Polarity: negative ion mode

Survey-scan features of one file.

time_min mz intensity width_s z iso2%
9.15 435.079 2.1e5 13 - -
9.15 441.089 1.9e5 9 - -
9.15 371.084 1.8e5 10 - -
9.15 438.024 1.5e5 4 - -
9.18 372.031 2.5e5 8 - -
9.18 419.011 1.9e5 4 - -
9.20 361.059 3.3e5 4 - -
9.20 374.054 3.0e5 11 - -
9.20 557.059 2.8e5 4 - -
9.25 375.016 1.1e5 22 - -
9.25 130.023 5.3e5 6 - -
9.25 392.065 4.1e5 6 - -
9.25 532.063 2.5e5 4 1 -
9.25 524.082 2.4e5 4 - -
9.27 386.114 1.0e5 32 - -
9.27 573.018 5.8e4 17 - -
9.27 311.063 4.2e5 4 - -
9.27 543.061 3.4e5 10 - -
9.29 381.025 8.3e4 29 - -
9.29 352.083 6.3e4 12 - -
9.29 429.078 4.5e4 13 - -
9.29 417.046 4.0e4 16 - -
9.32 352.043 5.7e4 19 - -
9.32 361.058 4.7e5 4 - -
9.32 277.056 3.4e5 4 - -
9.32 415.080 3.1e5 4 - -
9.32 454.102 2.8e5 4 - -
9.34 551.036 8.4e4 25 - -
9.34 390.017 5.5e4 28 - -
9.34 452.981 5.0e4 22 - -
9.34 443.079 4.7e4 9 - -
9.34 377.009 4.6e4 10 - -
9.34 433.007 4.1e4 17 - -
9.35 305.051 3.8e5 4 - -
9.35 394.018 3.7e5 4 - -
9.37 351.094 8.4e4 15 - -
9.37 351.106 4.5e4 13 - -
9.37 362.061 4.0e4 12 - -
9.42 234.992 5.2e5 12 - -
9.42 454.089 8.6e4 18 - -
9.42 279.054 7.3e4 4 - -
9.42 352.038 6.6e4 19 - -
9.42 587.029 6.6e4 20 - -
9.42 355.067 4.3e4 19 - -
9.42 332.063 4.3e4 50 - -
9.42 292.068 4.2e4 9 - -
9.42 566.042 3.9e4 23 - -
9.42 372.031 3.7e5 4 - -
9.42 247.046 3.7e5 4 - -
9.42 337.042 3.6e5 4 - -
9.44 550.061 1.3e5 22 - -
9.44 351.023 8.1e4 16 - -
9.44 351.100 4.8e4 6 - -
9.44 418.094 4.4e4 15 - -
9.44 556.063 4.0e4 6 - -
9.46 456.089 6.2e4 15 - -
9.46 351.129 4.5e4 13 - -
9.46 579.041 4.3e4 19 - -
9.49 565.038 1.3e5 25 - -
9.49 423.079 3.9e4 18 - -
9.51 504.092 3.0e5 10 - -
9.51 526.074 5.9e4 7 - -
9.51 551.057 4.5e4 12 - -
9.52 361.059 5.1e5 4 - -
9.52 231.063 3.6e5 4 - -
9.52 534.079 2.8e5 4 - -
9.52 436.024 2.5e5 4 - -
9.52 351.245 2.4e5 7 - -
9.54 542.065 7.8e4 28 - -
9.54 406.069 4.3e4 18 - -
9.54 254.992 4.2e5 9 - -
9.54 482.109 3.7e5 7 - -
9.56 328.060 1.5e5 10 - -
9.56 635.147 7.2e4 9 - -
9.56 505.096 4.7e4 9 - -
9.56 412.064 4.5e4 10 - -
9.56 481.102 3.9e4 12 - -
9.57 88.012 5.2e5 7 - -
9.57 407.064 4.4e5 9 - -
9.57 128.007 3.6e5 9 - -
9.57 351.230 2.5e5 7 1 -
9.57 355.053 2.1e5 4 - -
9.57 390.050 2.0e5 4 - -
9.57 309.082 2.0e5 6 - -
9.59 359.021 1.4e5 36 - -
9.59 613.165 5.4e4 7 - -
9.59 490.096 5.1e4 9 - -
9.59 358.024 3.8e4 12 - -
9.59 74.025 5.4e5 19 - -
9.59 390.082 4.9e5 10 1 -
9.59 104.036 4.4e5 13 - -
9.59 308.073 3.0e5 11 - -
9.59 283.265 2.2e5 4 - -
9.59 346.048 1.9e5 24 - -
9.59 505.066 1.8e5 4 - -
9.59 315.013 1.7e5 4 - -
9.61 449.076 4.3e4 23 - -
9.61 394.069 5.4e5 46 - -
9.61 373.030 3.9e5 4 - -
9.61 393.039 2.9e5 4 - -
